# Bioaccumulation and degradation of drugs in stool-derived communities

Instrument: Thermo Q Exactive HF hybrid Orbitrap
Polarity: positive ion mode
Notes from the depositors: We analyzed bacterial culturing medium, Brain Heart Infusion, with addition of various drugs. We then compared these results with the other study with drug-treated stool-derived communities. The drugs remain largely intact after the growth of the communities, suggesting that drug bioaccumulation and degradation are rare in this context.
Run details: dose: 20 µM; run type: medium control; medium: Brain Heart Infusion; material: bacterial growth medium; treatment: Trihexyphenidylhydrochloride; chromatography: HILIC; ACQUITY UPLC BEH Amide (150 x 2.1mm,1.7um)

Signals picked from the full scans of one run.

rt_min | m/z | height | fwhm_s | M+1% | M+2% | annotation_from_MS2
0.42 | 75.5610 | 2.5e7 | 2 | - | - |
0.42 | 123.0918 | 2.0e7 | 2 | 8 | - |
0.42 | 98.0967 | 9.5e6 | 2 | - | - |
0.42 | 84.0812 | 6.4e6 | 2 | - | - |
0.42 | 135.1016 | 6.1e6 | 2 | - | - |
0.42 | 461.2946 | 5.7e6 | 2 | 24 | - |
0.43 | 302.2477 | 2.0e9 | 2 | 22 | 2 | C20H31NO [M+H]+
0.43 | 211.1441 | 8.4e7 | 2 | 11 | - |
0.43 | 110.0202 | 3.5e7 | 2 | - | - |
0.43 | 328.9153 | 2.6e7 | 2 | 9 | 10 |
0.43 | 75.5623 | 1.6e7 | 2 | - | - |
0.43 | 287.8887 | 1.4e7 | 2 | 5 | 8 |
0.43 | 352.0954 | 1.4e7 | 2 | 19 | - |
0.43 | 121.0683 | 1.2e7 | 2 | - | - | C5H13OS+
0.43 | 102.1280 | 8.6e6 | 3 | 7 | - | C6H16N+
0.43 | 60.0449 | 6.2e6 | 8 | - | - |
0.43 | 265.0971 | 6.2e6 | 2 | 17 | - |
0.43 | 111.0919 | 5.7e6 | 2 | - | - |
0.43 | 167.1179 | 5.6e6 | 3 | 10 | - |
0.43 | 180.1019 | 5.3e6 | 3 | 11 | - |
0.43 | 75.8118 | 5.1e6 | 2 | - | - |
0.44 | 197.1285 | 3.4e7 | 7 | 10 | - |
0.44 | 345.0532 | 9.1e6 | 3 | 17 | - |
0.44 | 305.8991 | 6.7e6 | 2 | - | - |
0.44 | 245.1285 | 6.3e7 | 2 | 16 | 1 |
0.44 | 144.0478 | 7.5e6 | 5 | - | - |
0.45 | 229.1006 | 2.8e7 | 3 | 10 | 4 | C10H17N2O2S+
0.45 | 152.0706 | 9.5e6 | 7 | 8 | 4 | C8H10NO2+
0.45 | 156.1020 | 7.7e6 | 6 | 10 | - | C8H14NO2+
0.45 | 153.1023 | 1.4e7 | 6 | 9 | - | C8H13N2O+
0.45 | 329.0253 | 5.0e6 | 3 | 13 | - |
0.46 | 110.0603 | 1.8e7 | 3 | - | - | C6H8NO+
0.46 | 165.1023 | 1.5e7 | 2 | 10 | - | C9H13N2O+
0.46 | 132.1020 | 1.2e7 | 15 | - | - |
0.46 | 338.0798 | 9.4e6 | 5 | 14 | - |
0.46 | 114.0916 | 5.2e6 | 6 | - | - |
0.47 | 142.0863 | 1.3e7 | 6 | 8 | - |
0.47 | 96.0447 | 7.3e6 | 2 | 5 | - |
0.48 | 196.1696 | 1.8e7 | 16 | - | - | C12H22NO+
0.50 | 93.0372 | 2.3e7 | 1 | - | - |
0.50 | 241.1546 | 1.3e7 | 4 | 13 | - | C12H21N2O3+
0.50 | 125.0711 | 5.7e6 | 8 | 6 | - | C6H9N2O+
0.50 | 197.0008 | 5.3e6 | 2 | 4 | 21 |
0.51 | 202.1437 | 6.3e6 | 3 | 10 | - | C10H20NO3+
0.51 | 98.5123 | 5.7e6 | 2 | - | - |
0.51 | 96.0447 | 5.2e6 | 4 | - | - |
0.52 | 93.0372 | 5.5e7 | 2 | 3 | 5 |
0.52 | 139.0866 | 3.5e7 | 5 | - | - | C7H11N2O+
0.52 | 110.0203 | 1.1e7 | 5 | - | - |
0.53 | 79.0216 | 1.6e7 | 1 | - | - |
0.53 | 195.1129 | 1.2e7 | 4 | 9 | - | C10H15N2O2+
0.53 | 181.0971 | 5.2e6 | 7 | 9 | - | C9H13N2O2+
0.53 | 86.0604 | 1.9e7 | 2 | 4 | - |
0.53 | 430.2007 | 1.2e7 | 2 | 21 | 3 | C19H32N3O6S+
0.53 | 227.1390 | 8.2e6 | 4 | 11 | - | C11H19N2O3+
0.53 | 114.0552 | 8.0e6 | 2 | 6 | - | C5H8NO2+
0.54 | 81.0172 | 1.3e7 | 1 | - | - |
0.54 | 80.0247 | 5.1e6 | 1 | - | - |
0.55 | 100.0760 | 1.1e8 | 4 | 5 | - |
0.55 | 219.9725 | 5.9e7 | 2 | 4 | 5 |
0.55 | 178.9460 | 2.0e7 | 2 | - | - |
0.55 | 261.1234 | 1.2e7 | 1 | 16 | - | cyclo(tyrosyl-prolyl), C14H16N2O3 [M+H]+
0.55 | 361.0481 | 5.3e6 | 1 | 19 | - |
0.55 | 117.0059 | 5.3e6 | 1 | - | - |
0.55 | 126.4942 | 7.2e6 | 1 | - | - |
0.56 | 79.0216 | 4.6e9 | 1 | 3 | - |
0.56 | 252.1231 | 5.4e6 | 4 | - | - | C13H18NO4+
0.56 | 110.0603 | 2.7e7 | 2 | 11 | - | C6H8NO+
0.57 | 79.0216 | 5.4e9 | 1 | 0 | 6 |
0.58 | 144.9878 | 3.4e7 | 5 | - | - |
0.58 | 256.9599 | 9.6e7 | 7 | 5 | 7 |
0.58 | 254.9645 | 6.4e6 | 7 | - | - |
0.59 | 157.0352 | 1.1e9 | 6 | 4 | 10 | C4H13O2S2+
0.59 | 82.0208 | 8.9e6 | 8 | - | - |
0.60 | 79.0217 | 5.6e9 | 2 | 3 | - |
0.60 | 120.0479 | 1.1e7 | 10 | - | - |
0.61 | 80.0210 | 5.3e7 | 4 | - | - |
0.61 | 158.0346 | 1.8e7 | 7 | - | - |
0.61 | 79.0216 | 5.7e9 | 5 | 3 | 6 |
0.61 | 101.0034 | 7.8e6 | 4 | - | - |
0.62 | 63.9982 | 3.1e7 | 7 | - | - |
0.62 | 61.0112 | 2.6e7 | 8 | - | - |
0.63 | 80.0211 | 5.0e7 | 2 | - | - |
0.64 | 123.0554 | 7.8e7 | 4 | 9 | - | Nicotinamide, C6H6N2O [M+H]+
0.66 | 79.0216 | 4.7e9 | 2 | - | - |
0.66 | 80.0211 | 4.5e7 | 2 | - | - |
0.66 | 183.1128 | 6.4e6 | 6 | - | - | C9H15N2O2+
0.67 | 273.9499 | 6.4e6 | 4 | - | - |
0.68 | 126.0551 | 7.2e6 | 5 | - | - | C6H8NO2+
0.68 | 218.1386 | 6.6e6 | 4 | - | - | C10H20NO4+
0.69 | 261.1234 | 2.0e7 | 3 | 13 | - | C14H17N2O3+
0.69 | 199.1078 | 5.7e6 | 3 | - | - |
0.69 | 169.0972 | 5.5e6 | 5 | - | - | C8H13N2O2+
0.71 | 219.9725 | 3.5e7 | 9 | - | - |
0.71 | 80.0250 | 4.8e7 | 2 | - | - |
0.72 | 79.0266 | 5.0e6 | 4 | - | - |
0.73 | 86.0604 | 2.1e7 | 2 | - | - |
0.73 | 146.0812 | 1.6e7 | 3 | - | - |
0.73 | 79.0245 | 1.2e7 | 3 | - | - |
0.73 | 79.0096 | 8.5e6 | 3 | - | - |
0.74 | 193.1699 | 7.9e6 | 7 | - | - | C12H21N2+
0.75 | 144.9822 | 5.7e6 | 36 | - | - |
0.75 | 80.0250 | 2.5e7 | 3 | - | - |
0.78 | 79.0216 | 6.2e8 | 3 | - | - |
0.79 | 179.1542 | 1.4e7 | 6 | 14 | - |
0.79 | 314.2072 | 8.9e6 | 5 | 20 | - | C15H28N3O4+
0.79 | 141.9586 | 6.9e6 | 16 | - | - |
0.79 | 75.8118 | 6.6e6 | 6 | - | - |
0.79 | 302.2476 | 2.9e9 | 7 | 22 | 2 | C20H31NO [M+H]+
0.79 | 75.5609 | 3.0e7 | 2 | - | - |
0.79 | 75.5621 | 2.5e7 | 2 | - | - |
0.79 | 98.0966 | 1.7e7 | 4 | - | - |
0.80 | 213.1386 | 6.7e6 | 7 | 19 | - | C14H17N2+
0.81 | 102.1280 | 8.6e6 | 11 | - | - | C6H16N+
0.82 | 81.0174 | 1.9e7 | 6 | - | - |
0.82 | 140.0706 | 7.9e6 | 7 | - | - | C7H10NO2+
0.83 | 79.0217 | 3.5e8 | 2 | - | - |
0.83 | 165.1387 | 2.3e7 | 6 | - | - | C10H17N2+
0.83 | 182.9852 | 2.3e7 | 17 | - | - |
0.83 | 191.1543 | 9.0e6 | 5 | 14 | - | C12H19N2+
0.84 | 199.1230 | 1.1e7 | 6 | 14 | - | C13H15N2+
0.84 | 293.1132 | 8.2e6 | 4 | - | - |
0.86 | 250.1162 | 6.4e6 | 5 | 11 | - |
0.86 | 185.0921 | 6.2e6 | 5 | 10 | - |
0.86 | 157.0972 | 6.1e6 | 5 | 7 | - | C7H13N2O2+
0.87 | 298.0969 | 8.8e7 | 6 | 12 | 4 | 5'-methylthioadenosine, C11H15N5O3S [M+H]+
0.89 | 228.1343 | 6.6e7 | 6 | 10 | 1 | C10H18N3O3+
0.89 | 151.1230 | 4.1e7 | 6 | 10 | - | C9H15N2+
0.89 | 211.1077 | 1.3e7 | 6 | 11 | - | C10H15N2O3+
0.89 | 124.0870 | 7.6e6 | 12 | - | - | C6H10N3+
0.89 | 213.1234 | 7.3e6 | 8 | 11 | - |
0.93 | 79.0216 | 1.7e8 | 4 | - | - |
0.93 | 185.1073 | 1.1e7 | 6 | - | - | C12H13N2+
0.93 | 262.1186 | 6.2e6 | 6 | 19 | - | C13H16N3O3+
0.93 | 243.1340 | 1.1e7 | 5 | 13 | - | C11H19N2O4+
0.94 | 61.0402 | 5.4e6 | 5 | - | - |
0.96 | 186.0761 | 7.0e6 | 7 | 8 | - | C8H12NO4+
0.96 | 183.0916 | 6.0e6 | 4 | - | - |
0.97 | 220.1179 | 6.1e7 | 4 | 10 | 1 | pantothenic acid, C9H17NO5 [M+H]+
0.99 | 225.1234 | 1.4e7 | 10 | 12 | - | C11H17N2O3+
1.00 | 242.1499 | 7.1e7 | 10 | 9 | - |
1.00 | 199.1077 | 3.6e7 | 8 | 9 | - | C9H15N2O3+
1.00 | 264.1319 | 1.2e7 | 9 | 12 | - |
1.01 | 79.0217 | 1.2e8 | 2 | - | - |
1.02 | 132.1020 | 1.8e7 | 5 | 7 | - | C6H14NO2+
1.03 | 86.0968 | 5.2e6 | 5 | 7 | - | C5H12N+
1.04 | 175.1077 | 1.3e7 | 5 | 8 | - |
1.04 | 185.0921 | 1.2e7 | 7 | - | - | C8H13N2O3+
1.04 | 411.2602 | 2.0e7 | 10 | - | - | C20H35N4O5+
1.05 | 124.0871 | 7.0e6 | 2 | - | - | C6H10N3+
1.06 | 214.1186 | 1.4e7 | 7 | 9 | - | C9H16N3O3+
1.06 | 124.0394 | 3.6e7 | 5 | 7 | - | C6H6NO2+
1.07 | 330.2024 | 1.3e7 | 11 | 16 | - | C15H28N3O5+
1.08 | 102.1280 | 1.1e7 | 17 | 6 | - | C6H16N+
1.08 | 140.0818 | 9.9e6 | 7 | 6 | 3 | C6H10N3O+
1.08 | 427.2552 | 9.3e6 | 9 | 21 | - | C20H35N4O6+
1.08 | 215.1390 | 6.0e6 | 8 | 11 | 6 |
1.09 | 246.0908 | 5.3e6 | 7 | - | - | C9H16N3O3S+
1.10 | 227.1026 | 3.8e7 | 5 | 10 | 1 | C10H15N2O4+
1.10 | 150.0774 | 7.9e6 | 7 | 6 | - |
1.11 | 209.0921 | 8.0e6 | 8 | 11 | - | C10H13N2O3+
1.12 | 195.1492 | 6.9e6 | 9 | 12 | - | C11H19N2O+
1.13 | 178.1338 | 1.2e7 | 7 | 11 | - | C10H16N3+
1.13 | 229.1183 | 5.0e6 | 7 | 11 | - |
1.14 | 213.1062 | 6.9e6 | 7 | - | - |
1.14 | 170.0812 | 2.4e7 | 7 | 10 | 2 | C8H12NO3+
1.14 | 81.0174 | 4.9e6 | 4 | - | - |
1.15 | 181.0971 | 8.3e6 | 9 | 9 | - | C9H13N2O2+
1.16 | 212.1029 | 6.5e7 | 7 | - | - | C9H14N3O3+
1.16 | 195.0765 | 2.5e7 | 7 | 9 | - | C9H11N2O3+
1.16 | 226.1186 | 1.7e7 | 8 | 12 | - | C10H16N3O3+
1.16 | 171.0764 | 6.6e6 | 4 | 8 | - |
1.17 | 184.1081 | 1.1e7 | 9 | - | - | C8H14N3O2+
1.17 | 123.0918 | 6.7e6 | 2 | - | - | C7H11N2+
1.17 | 79.0216 | 9.1e7 | 6 | - | - |
1.19 | 245.0954 | 5.7e7 | 9 | 11 | 4 | C10H17N2O3S+
1.19 | 124.0870 | 8.6e6 | 8 | - | - | C6H10N3+
1.19 | 137.1073 | 3.6e7 | 8 | 9 | - | C8H13N2+
1.20 | 88.1124 | 5.9e6 | 25 | - | - | C5H14N+
1.22 | 149.1073 | 9.1e6 | 7 | - | - | C9H13N2+
1.23 | 88.1124 | 6.4e6 | 2 | 6 | - |
1.25 | 276.1343 | 4.4e7 | 9 | 14 | 1 | C14H18N3O3+
1.25 | 124.0870 | 9.9e6 | 5 | - | - |
1.25 | 228.1343 | 8.3e6 | 9 | - | - | C10H18N3O3+
1.25 | 88.1125 | 5.3e6 | 4 | 7 | - |
1.25 | 259.1077 | 5.0e6 | 9 | 11 | - |
1.28 | 79.0216 | 7.2e7 | 3 | - | - |
1.29 | 206.1023 | 2.0e7 | 7 | 8 | 1 | C8H16NO5+
1.29 | 86.0604 | 1.1e7 | 5 | 5 | - | C4H8NO+
1.29 | 147.0764 | 9.3e6 | 2 | 6 | - |
1.32 | 124.0870 | 9.9e6 | 4 | - | - |
1.35 | 132.1020 | 8.2e6 | 2 | - | - |
1.35 | 183.1128 | 8.0e6 | 12 | - | - |
1.36 | 79.0217 | 6.5e7 | 3 | - | - |
1.36 | 123.0918 | 3.1e7 | 8 | 8 | - | C7H11N2+
1.36 | 167.1179 | 5.8e6 | 9 | 9 | - | C9H15N2O+
1.38 | 79.0217 | 5.8e7 | 2 | - | - |
1.40 | 227.1026 | 2.7e7 | 5 | 11 | 1 |
1.41 | 135.0918 | 8.9e6 | 8 | - | - |
1.41 | 124.0871 | 1.0e7 | 5 | - | - |
